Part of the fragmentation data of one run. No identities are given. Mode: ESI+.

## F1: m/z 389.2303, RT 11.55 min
MZ|RA
389.2319|20.3
371.2193|4.7
156.0767|38.3
110.0712|100.0
95.0603|6.9

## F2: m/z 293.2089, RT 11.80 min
MZ|RA
293.2085|100.0
275.1985|5.4

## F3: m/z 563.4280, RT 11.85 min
MZ|RA
561.8546|2.2
440.3118|3.3
308.2574|3.9
294.2119|16.3
293.2081|100.0
275.1900|2.4
191.1017|2.2
185.0561|2.6
133.0607|10.9
84.0809|2.1

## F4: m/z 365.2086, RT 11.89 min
MZ|RA
365.2076|100.0
220.1396|4.7
219.1352|40.8

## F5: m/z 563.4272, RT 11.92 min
MZ|RA
440.3120|6.5
308.2583|7.2
294.2121|15.8
293.2084|100.0
275.1900|3.0
202.0821|2.1
185.0550|4.0
133.0606|17.9
87.0552|2.4

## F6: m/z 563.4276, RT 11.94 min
MZ|RA
440.3111|4.4
308.2583|6.0
294.2118|15.4
293.2084|100.0
275.1923|2.4
185.0551|3.0
133.0606|13.0

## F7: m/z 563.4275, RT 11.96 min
MZ|RA
440.3120|3.4
308.2588|5.0
294.2121|15.1
293.2084|100.0
275.1921|2.5
185.0556|2.6
133.0606|10.6

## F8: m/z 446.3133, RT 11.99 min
MZ|RA
446.3124|42.5
415.2723|6.1
140.0681|4.7
137.0458|58.4
136.0614|100.0
107.0846|4.1

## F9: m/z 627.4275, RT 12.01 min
MZ|RA
329.1958|3.4
328.1998|13.8
327.1961|100.0
324.2238|2.7
323.2194|10.5
305.2140|2.5

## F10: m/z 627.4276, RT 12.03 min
MZ|RA
329.1970|2.7
328.1991|12.5
327.1963|100.0
323.2194|11.4
305.2144|5.6
273.1883|4.7

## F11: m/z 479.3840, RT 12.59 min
MZ|RA
479.3835|41.6
198.1678|10.6
197.1648|100.0
125.0962|2.8

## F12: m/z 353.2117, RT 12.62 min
MZ|RA
353.2119|100.0
128.0707|22.1
82.0654|4.8

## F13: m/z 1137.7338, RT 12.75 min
MZ|RA
1137.7356|100.0
1135.7217|10.5
1119.7242|1.4

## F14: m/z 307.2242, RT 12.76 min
MZ|RA
307.2244|100.0
305.3011|4.8
289.2122|5.1

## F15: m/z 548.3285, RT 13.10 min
MZ|RA
548.3255|48.0
266.1077|6.4
248.0975|14.4
183.0510|8.5
182.0494|100.0
136.0619|7.8
97.1019|2.4

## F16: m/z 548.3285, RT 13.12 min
MZ|RA
548.3254|48.0
464.2675|5.1
266.1072|6.3
248.0957|15.1
183.0496|6.0
182.0493|100.0
136.0615|5.2

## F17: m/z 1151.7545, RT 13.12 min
MZ|RA
1151.7483|100.0
1149.7345|34.7
1133.7402|1.3
718.5375|0.9

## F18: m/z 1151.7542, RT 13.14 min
MZ|RA
1151.7493|100.0
1149.7346|29.0
1133.7389|1.6
718.5358|0.9

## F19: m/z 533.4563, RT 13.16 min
MZ|RA
533.4554|100.0
416.2832|8.9
256.2630|8.3
135.1164|7.9
133.1004|5.0
123.1161|7.6
109.1006|13.4
95.0853|19.0
93.0703|5.9
86.0962|5.0
81.0702|9.6

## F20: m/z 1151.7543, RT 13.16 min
MZ|RA
1151.7498|100.0
1149.7356|24.1
1133.7384|1.3
718.5338|1.0

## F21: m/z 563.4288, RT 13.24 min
MZ|RA
561.4866|21.6
431.3028|3.9
430.2975|10.9
294.2120|14.9
293.2087|100.0
270.2792|8.6
179.0372|3.4
137.1326|2.9
133.0607|14.9
133.0316|4.7
123.1171|3.3
109.1008|3.8
95.0853|7.1
81.0699|4.6

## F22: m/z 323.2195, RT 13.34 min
MZ|RA
323.2188|100.0
321.2397|12.2

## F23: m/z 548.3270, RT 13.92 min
MZ|RA
548.3251|43.4
464.2693|2.7
266.1060|6.4
248.0959|12.2
231.0711|2.3
184.0450|2.7
183.0507|7.1
182.0493|100.0
125.0964|5.6
97.1003|2.0

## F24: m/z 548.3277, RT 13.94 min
MZ|RA
548.3258|45.2
266.1063|6.6
249.0992|2.1
248.0959|13.5
231.0687|2.4
184.0447|3.0
183.0515|7.9
182.0494|100.0
125.0957|4.2

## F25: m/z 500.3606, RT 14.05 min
MZ|RA
500.3576|51.3
204.1236|4.3
148.0617|24.4
137.0647|5.3
136.0616|100.0

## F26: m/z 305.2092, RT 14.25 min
MZ|RA
305.2088|100.0
146.0962|4.0

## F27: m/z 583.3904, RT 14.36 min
MZ|RA
583.3868|17.0
305.2084|100.0
284.2305|3.1
283.2263|16.3
251.2006|8.3
191.1023|7.1
131.0815|5.8
128.0704|2.4
116.0714|2.3
114.0549|2.9
86.0598|4.7

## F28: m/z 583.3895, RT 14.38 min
MZ|RA
583.3862|12.1
305.2086|100.0
284.2301|2.7
283.2262|14.5
251.2003|7.1
191.1019|5.0
131.0816|3.4
114.0556|2.4
86.0603|3.5

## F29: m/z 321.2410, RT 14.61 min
MZ|RA
321.2399|100.0
289.2161|1.9
265.1803|1.7
165.1275|2.5
123.0803|0.9
121.1006|1.0
109.1011|1.0
109.0647|12.7
107.0852|1.4
105.0695|1.0
97.0647|0.8
95.0855|2.7
93.0699|1.0
81.0700|1.4

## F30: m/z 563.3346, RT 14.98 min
MZ|RA
563.3334|100.0
561.4883|11.0
367.2597|5.2
173.0945|6.3
95.0870|3.8

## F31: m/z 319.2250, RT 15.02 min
MZ|RA
319.2237|100.0

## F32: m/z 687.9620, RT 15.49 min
MZ|RA
590.3907|4.9
589.8883|5.6
589.3832|7.1
199.1517|9.6
198.1487|100.0
191.1022|4.2
171.1580|3.7
170.1535|48.1
86.0966|47.0

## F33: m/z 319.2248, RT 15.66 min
MZ|RA
319.2244|100.0
162.1272|5.1

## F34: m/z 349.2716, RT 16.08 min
MZ|RA
349.2705|100.0
289.2133|13.4
86.0966|3.7

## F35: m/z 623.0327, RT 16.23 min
MZ|RA
623.0320|100.0
558.0168|26.8
540.0062|73.8
477.9897|42.1
475.9938|27.9
455.9887|30.3
415.9724|27.0
413.9764|19.4
393.9710|42.8
351.9606|18.2
333.9491|10.9
331.9532|29.3
289.9446|22.8
125.9919|11.4

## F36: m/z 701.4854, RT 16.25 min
MZ|RA
701.4832|34.8
419.2645|2.0
387.2380|6.4
251.2005|9.3
138.0481|5.7
137.0455|100.0
136.0613|2.6
125.0955|4.7
109.1011|2.4
86.0967|3.6

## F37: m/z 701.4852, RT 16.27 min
MZ|RA
701.4838|35.4
387.2380|5.1
252.2058|2.4
251.1997|9.0
198.1481|2.4
138.0483|5.3
137.0455|100.0
125.0961|3.8
109.1008|2.1
86.0963|2.4

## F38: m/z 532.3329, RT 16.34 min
MZ|RA
532.3317|58.9
464.2686|5.5
250.1124|25.4
195.0527|3.6
194.0497|41.5
183.0513|7.3
182.0493|100.0
125.0964|5.9
97.1015|3.0

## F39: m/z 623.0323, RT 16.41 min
MZ|RA
623.0317|100.0
558.0162|34.4
540.0064|94.7
477.9894|50.4
475.9936|36.5
455.9877|30.5
415.9732|26.3
413.9777|28.2
393.9704|51.0
351.9598|19.0
331.9534|29.1
291.9380|13.0
289.9441|16.3
269.9368|15.4

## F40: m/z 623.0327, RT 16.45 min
MZ|RA
623.0319|100.0
558.0176|28.1
540.0064|84.9
477.9893|46.8
475.9935|32.9
455.9868|25.5
415.9717|22.5
413.9767|24.9
393.9706|43.0
351.9610|17.0
331.9532|28.4
290.9264|11.5
289.9431|17.3
269.9356|10.4

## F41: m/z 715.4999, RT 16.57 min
MZ|RA
715.4999|48.5
419.2687|3.9
401.2557|8.2
388.2415|2.9
387.2397|8.6
265.2168|3.8
251.2007|5.0
138.0473|4.8
137.0455|100.0
125.0957|5.8
115.0856|6.1

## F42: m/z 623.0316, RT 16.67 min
MZ|RA
623.0309|100.0
558.0156|27.3
540.0061|80.6
477.9897|42.3
475.9938|33.4
455.9874|31.4
415.9732|21.7
413.9764|24.1
393.9702|45.9
351.9591|19.5
331.9537|31.5
289.9432|16.0
269.9364|12.7
125.9913|11.2

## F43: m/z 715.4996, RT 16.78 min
MZ|RA
715.4985|36.8
401.2543|2.5
387.2393|4.0
265.2174|3.2
251.2003|4.4
138.0486|6.0
137.0455|100.0
125.0953|3.9
115.0870|2.2

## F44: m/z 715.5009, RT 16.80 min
MZ|RA
715.4986|42.0
401.2543|3.0
387.2386|3.5
265.2163|5.2
251.2013|5.0
197.0816|2.3
138.0491|6.5
137.0456|100.0
125.0958|4.4
115.0862|2.5
109.1020|2.1

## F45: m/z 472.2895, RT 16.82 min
MZ|RA
472.2889|11.8
440.2622|13.2
309.2800|7.2
307.2616|4.3
277.2521|3.0
217.1422|4.6
216.1379|18.7
165.0197|9.2
164.0163|100.0
146.0596|11.0
136.0219|3.8
109.1017|4.1
95.0855|3.6
81.0713|3.5

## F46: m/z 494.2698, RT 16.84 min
MZ|RA
494.2718|3.7
477.2750|8.3
364.3205|11.7
336.3266|4.0
332.2642|5.7
331.2605|33.4
187.0012|8.1
185.9981|100.0
183.0766|4.0
166.0498|3.6
116.0701|4.2
109.1004|3.2
107.0493|4.2
86.0965|20.0

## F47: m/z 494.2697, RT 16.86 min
MZ|RA
494.2702|2.3
477.2752|4.8
364.3211|7.8
336.3270|4.1
332.2652|7.6
331.2609|43.1
280.2628|4.3
187.9947|2.7
187.0015|8.5
185.9981|100.0
166.0494|2.2
116.0706|2.2
107.0493|3.5
86.0963|18.0

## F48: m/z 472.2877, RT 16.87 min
MZ|RA
472.2874|12.1
441.2657|2.9
440.2613|10.1
309.2781|6.0
307.2636|4.5
277.2525|5.4
217.1421|2.8
216.1383|21.9
166.0130|2.6
165.0197|7.4
164.0161|100.0
146.0598|10.5
95.0852|4.4
81.0704|3.8

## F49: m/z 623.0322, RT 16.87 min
MZ|RA
623.0316|100.0
558.0167|31.9
540.0059|84.2
477.9902|46.9
475.9930|35.4
455.9865|29.6
415.9722|18.9
413.9774|26.3
393.9707|45.8
351.9601|20.4
331.9544|29.5
290.9279|11.3
289.9441|15.8
269.9381|11.9

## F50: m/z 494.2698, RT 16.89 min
MZ|RA
477.2742|3.9
364.3203|4.9
336.3265|2.4
332.2635|7.1
331.2604|41.6
280.2639|8.5
198.1485|2.4
187.9944|2.6
187.0010|7.5
185.9980|100.0
166.0502|2.3
107.0492|2.0
86.0965|11.9

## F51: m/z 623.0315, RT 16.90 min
MZ|RA
623.0309|100.0
558.0158|30.1
540.0055|83.9
477.9889|47.6
475.9939|35.4
455.9870|32.9
415.9722|22.0
413.9774|26.6
393.9707|43.4
351.9595|19.3
331.9534|25.7
290.9265|11.2
289.9429|18.2
269.9362|11.7

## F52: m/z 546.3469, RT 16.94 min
MZ|RA
546.3457|57.1
478.2849|4.8
250.1115|25.8
194.0495|49.1
184.0455|3.9
183.0507|8.4
182.0494|100.0

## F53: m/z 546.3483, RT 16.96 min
MZ|RA
546.3463|57.5
478.2830|6.4
250.1122|21.2
195.0516|3.6
194.0494|43.9
183.0507|7.3
182.0495|100.0

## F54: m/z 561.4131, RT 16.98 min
MZ|RA
561.4123|100.0
291.1929|32.6
120.0806|6.0

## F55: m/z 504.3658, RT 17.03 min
MZ|RA
504.3654|32.2
239.1451|10.5
238.1414|100.0
154.0839|2.1

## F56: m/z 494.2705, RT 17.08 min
MZ|RA
494.2673|3.4
477.2742|5.4
332.2640|5.8
331.2598|33.9
298.2737|4.1
280.2636|21.5
198.1479|5.8
187.0019|5.6
185.9981|100.0
183.0771|2.6
170.1537|3.1
166.0505|2.8
107.0482|3.4
86.0967|11.3

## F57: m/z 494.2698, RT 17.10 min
MZ|RA
494.2716|4.2
477.2747|5.7
332.2626|7.2
331.2602|31.8
298.2755|3.2
280.2637|21.9
198.1486|8.8
187.9942|3.2
187.0014|8.0
185.9980|100.0
170.1532|3.4
165.0657|3.0
107.0489|4.5
86.0965|12.1

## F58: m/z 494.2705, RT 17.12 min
MZ|RA
494.2706|3.8
477.2740|3.5
332.2639|6.0
331.2603|32.2
298.2726|3.3
280.2635|19.1
198.1488|5.0
187.9940|3.0
187.0010|7.6
185.9980|100.0
183.0782|2.7
170.1533|2.2
107.0489|2.5
86.0964|10.3

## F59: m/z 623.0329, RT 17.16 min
MZ|RA
623.0309|100.0
558.0164|32.2
540.0054|77.2
477.9894|39.3
475.9929|32.4
455.9878|33.0
415.9734|20.0
413.9763|25.2
393.9702|42.9
351.9604|17.8
331.9535|26.0
289.9444|19.0
269.9372|12.9
125.9919|14.3

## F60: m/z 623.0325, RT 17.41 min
MZ|RA
623.0319|100.0
558.0152|31.2
540.0054|79.1
477.9909|47.2
475.9935|38.1
455.9868|30.9
415.9739|18.7
413.9776|23.7
393.9701|47.5
351.9590|18.8
331.9547|28.3
291.9387|14.1
289.9439|15.0
269.9386|13.1

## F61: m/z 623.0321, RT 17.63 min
MZ|RA
623.0318|100.0
558.0161|26.3
540.0067|70.6
477.9894|40.5
475.9942|34.1
455.9873|30.1
415.9718|20.0
413.9766|23.3
393.9706|39.0
351.9597|15.7
331.9537|24.5
290.9269|10.6
289.9432|16.0
269.9365|13.4

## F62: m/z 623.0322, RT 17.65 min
MZ|RA
623.0309|100.0
558.0167|30.6
541.0101|10.4
540.0057|77.7
477.9890|45.6
475.9931|36.0
455.9872|28.5
415.9725|21.6
413.9767|29.6
393.9705|44.7
351.9601|19.3
331.9534|28.7
289.9422|16.9
269.9356|13.3

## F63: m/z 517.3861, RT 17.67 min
MZ|RA
517.3862|84.8
499.2583|4.4
294.2126|7.3
293.2083|42.9
279.1923|5.8
247.1672|4.5
239.1446|7.5
238.1409|100.0
154.0835|2.7

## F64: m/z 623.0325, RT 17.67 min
MZ|RA
623.0305|100.0
558.0157|30.4
540.0059|80.1
477.9897|43.3
475.9941|37.0
455.9871|26.1
415.9717|20.9
413.9768|25.1
393.9709|45.0
351.9588|16.9
331.9532|26.3
290.9260|13.3
289.9427|14.2
269.9359|11.9

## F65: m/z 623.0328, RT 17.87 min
MZ|RA
623.0309|100.0
558.0159|21.2
541.0076|12.1
540.0064|71.7
477.9897|48.3
475.9928|31.9
455.9874|25.8
415.9724|21.1
413.9758|21.1
393.9704|38.8
351.9598|15.5
331.9539|27.1
291.9382|11.6
289.9427|17.2

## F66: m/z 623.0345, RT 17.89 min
MZ|RA
623.0323|100.0
558.0186|37.0
540.0052|81.1
477.9894|49.9
475.9930|37.4
455.9874|33.1
415.9726|23.3
413.9782|28.3
393.9713|43.4
351.9617|14.2
331.9531|22.8
289.9432|15.8
269.9377|12.6
125.9912|12.8

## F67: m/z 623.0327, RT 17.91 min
MZ|RA
623.0312|100.0
558.0158|28.4
540.0061|85.5
477.9892|49.0
475.9933|35.4
455.9870|28.1
415.9719|19.2
413.9763|28.8
393.9707|48.8
351.9595|14.7
333.9492|13.2
331.9535|28.4
289.9427|15.9
125.9909|11.7

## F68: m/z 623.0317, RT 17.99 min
MZ|RA
623.0316|100.0
558.0167|34.4
541.0084|11.8
540.0059|92.4
477.9891|49.7
475.9937|40.5
455.9878|30.8
415.9726|22.2
413.9767|29.1
393.9706|45.4
351.9606|19.3
331.9538|27.4
289.9439|16.0
269.9368|13.4

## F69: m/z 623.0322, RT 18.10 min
MZ|RA
623.0314|100.0
558.0161|32.7
541.0101|11.5
540.0063|81.9
477.9892|43.7
475.9935|34.2
455.9874|29.0
415.9722|19.0
413.9771|22.8
393.9712|48.5
351.9598|17.7
331.9540|28.0
289.9434|18.1
269.9361|12.1

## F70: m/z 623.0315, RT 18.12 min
MZ|RA
623.0311|100.0
558.0154|28.8
540.0062|81.1
477.9893|42.4
475.9931|33.0
455.9885|28.3
415.9727|20.7
413.9771|24.2
393.9700|44.6
351.9586|19.7
331.9541|28.6
291.9376|11.9
289.9439|18.4
269.9376|12.4

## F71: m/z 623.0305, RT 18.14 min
MZ|RA
623.0323|100.0
558.0169|27.2
541.0092|9.9
540.0059|72.2
477.9896|41.5
475.9937|29.4
455.9873|27.0
415.9720|19.2
413.9773|23.0
393.9701|37.8
351.9603|17.0
331.9532|23.5
291.9383|9.8
289.9436|15.0

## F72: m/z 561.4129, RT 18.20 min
MZ|RA
561.4119|100.0
309.2035|4.9
305.2096|25.7

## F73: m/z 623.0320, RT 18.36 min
MZ|RA
623.0311|100.0
558.0165|25.6
540.0052|70.9
477.9901|36.7
475.9946|31.6
455.9875|23.8
415.9739|17.4
413.9775|26.3
393.9710|36.5
351.9595|17.3
331.9535|23.7
289.9428|17.0
269.9364|11.3
125.9913|13.5

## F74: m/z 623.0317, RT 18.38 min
MZ|RA
623.0308|100.0
558.0157|24.6
541.0104|13.2
540.0053|84.8
477.9886|42.3
475.9930|27.6
455.9857|27.2
415.9715|15.0
413.9772|26.7
393.9705|43.7
351.9606|16.1
331.9528|28.1
289.9426|18.0
269.9369|11.7

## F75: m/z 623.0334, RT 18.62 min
MZ|RA
623.0322|100.0
558.0179|28.4
540.0078|82.0
477.9900|46.4
475.9937|34.7
455.9875|33.8
415.9741|22.6
413.9768|31.9
393.9708|48.6
351.9592|17.4
331.9543|30.6
290.9263|12.3
289.9434|20.8
269.9372|14.8

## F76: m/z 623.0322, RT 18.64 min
MZ|RA
623.0313|100.0
558.0165|33.7
541.0090|11.0
540.0061|84.2
477.9893|47.8
475.9933|32.4
455.9872|30.6
415.9726|21.4
413.9774|26.3
393.9705|42.7
351.9597|17.3
331.9539|25.4
291.9388|10.7
289.9422|14.7

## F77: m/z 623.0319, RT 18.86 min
MZ|RA
623.0312|100.0
558.0167|25.5
540.0068|72.7
477.9898|39.8
475.9946|31.6
455.9885|28.7
415.9728|21.4
413.9774|27.4
393.9709|45.0
351.9601|18.1
331.9536|27.2
290.9272|11.8
289.9432|19.6
269.9368|13.6

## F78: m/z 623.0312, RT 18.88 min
MZ|RA
623.0316|100.0
558.0177|32.7
541.0098|11.6
540.0065|85.9
477.9893|47.1
475.9934|32.4
455.9880|28.1
415.9724|20.8
413.9768|28.5
393.9710|45.4
351.9598|16.8
331.9532|25.2
289.9435|16.9
269.9368|11.8

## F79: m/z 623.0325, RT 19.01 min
MZ|RA
623.0323|100.0
558.0156|29.1
540.0065|72.1
477.9893|43.8
475.9937|28.3
455.9866|28.5
415.9710|23.7
413.9765|26.9
393.9709|43.6
351.9617|18.1
331.9537|31.3
290.9265|12.8
289.9437|20.6
269.9371|12.1

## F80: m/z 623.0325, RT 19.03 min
MZ|RA
623.0319|100.0
558.0182|32.9
540.0063|84.5
477.9896|48.4
475.9950|36.2
455.9885|30.8
415.9728|26.7
413.9770|27.3
393.9712|52.6
351.9601|24.2
331.9542|28.7
290.9270|12.8
289.9445|19.5
269.9369|13.1

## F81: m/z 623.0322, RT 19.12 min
MZ|RA
623.0308|100.0
558.0166|33.1
541.0090|11.0
540.0057|89.8
477.9897|48.2
475.9933|33.3
455.9869|30.3
415.9719|22.7
413.9762|27.3
393.9700|43.8
351.9598|17.6
331.9539|29.9
289.9430|15.9
125.9915|10.9

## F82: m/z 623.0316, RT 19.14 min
MZ|RA
623.0310|100.0
558.0164|32.3
541.0088|11.7
540.0057|82.1
477.9891|46.8
475.9929|33.8
455.9871|29.7
415.9720|22.5
413.9763|25.3
393.9703|43.3
351.9599|17.8
331.9538|24.7
289.9427|16.8
269.9373|12.5

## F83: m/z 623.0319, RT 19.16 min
MZ|RA
623.0316|100.0
558.0163|29.4
541.0085|10.6
540.0056|84.7
477.9889|48.0
475.9930|35.5
455.9872|29.4
415.9716|21.4
413.9763|26.1
393.9704|43.2
351.9598|17.3
331.9534|25.1
289.9423|14.1
269.9368|10.4

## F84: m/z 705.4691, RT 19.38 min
MZ|RA
705.4684|100.0
205.0468|13.2
115.0861|5.0

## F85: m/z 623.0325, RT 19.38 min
MZ|RA
623.0301|100.0
558.0151|26.2
540.0060|74.4
477.9901|40.4
475.9942|35.2
455.9865|24.6
415.9728|15.5
413.9772|24.3
393.9701|39.3
351.9599|19.3
331.9544|26.7
290.9270|10.8
289.9428|20.0
269.9374|11.6

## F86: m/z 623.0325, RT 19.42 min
MZ|RA
623.0312|100.0
558.0157|27.8
540.0049|77.9
477.9883|35.4
475.9932|30.7
455.9868|26.8
415.9726|20.2
413.9765|27.0
393.9694|42.0
351.9600|18.3
331.9538|25.4
291.9389|10.6
289.9438|14.0
269.9358|10.8

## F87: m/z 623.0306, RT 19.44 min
MZ|RA
623.0314|100.0
558.0173|26.0
540.0069|68.5
477.9891|42.6
475.9934|27.2
455.9869|26.5
415.9726|21.1
413.9757|22.7
393.9699|41.5
351.9599|18.5
331.9529|25.8
289.9432|16.6
269.9365|10.2
125.9915|10.1

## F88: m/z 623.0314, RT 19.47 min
MZ|RA
623.0305|100.0
558.0162|22.5
540.0067|73.5
477.9902|42.5
475.9933|35.4
455.9868|26.6
415.9739|21.6
413.9762|24.9
393.9708|43.0
351.9613|19.0
331.9529|31.2
290.9273|13.3
289.9420|19.0
269.9363|14.9

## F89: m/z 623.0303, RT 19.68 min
MZ|RA
623.0314|100.0
558.0154|28.4
540.0060|71.4
477.9891|36.8
475.9944|29.2
455.9874|27.1
415.9724|18.9
413.9781|22.0
393.9711|37.2
351.9601|15.5
331.9538|22.1
289.9420|18.3
269.9369|12.4
125.9918|13.6

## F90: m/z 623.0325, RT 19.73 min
MZ|RA
623.0325|90.7
558.0169|36.1
540.0063|100.0
477.9901|57.8
475.9940|40.2
455.9869|37.5
415.9724|26.7
413.9768|29.2
393.9709|51.5
351.9601|24.7
331.9540|30.7
291.9389|12.3
289.9425|21.1
269.9369|16.0

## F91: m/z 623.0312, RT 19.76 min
MZ|RA
623.0316|100.0
558.0168|35.2
540.0062|97.3
477.9894|55.8
475.9948|41.2
455.9877|34.1
415.9724|25.3
413.9774|30.6
393.9704|53.0
351.9602|21.6
331.9537|28.9
290.9274|11.6
289.9438|19.2
269.9370|14.6

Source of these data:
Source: Pseudoalteromonas
Mass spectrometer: impact II
Study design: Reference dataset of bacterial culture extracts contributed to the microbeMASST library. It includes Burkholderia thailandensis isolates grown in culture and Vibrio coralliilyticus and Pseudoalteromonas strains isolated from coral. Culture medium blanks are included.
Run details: material: bacterial culture from coral isolate; extract: fresh (wet) material
Accession: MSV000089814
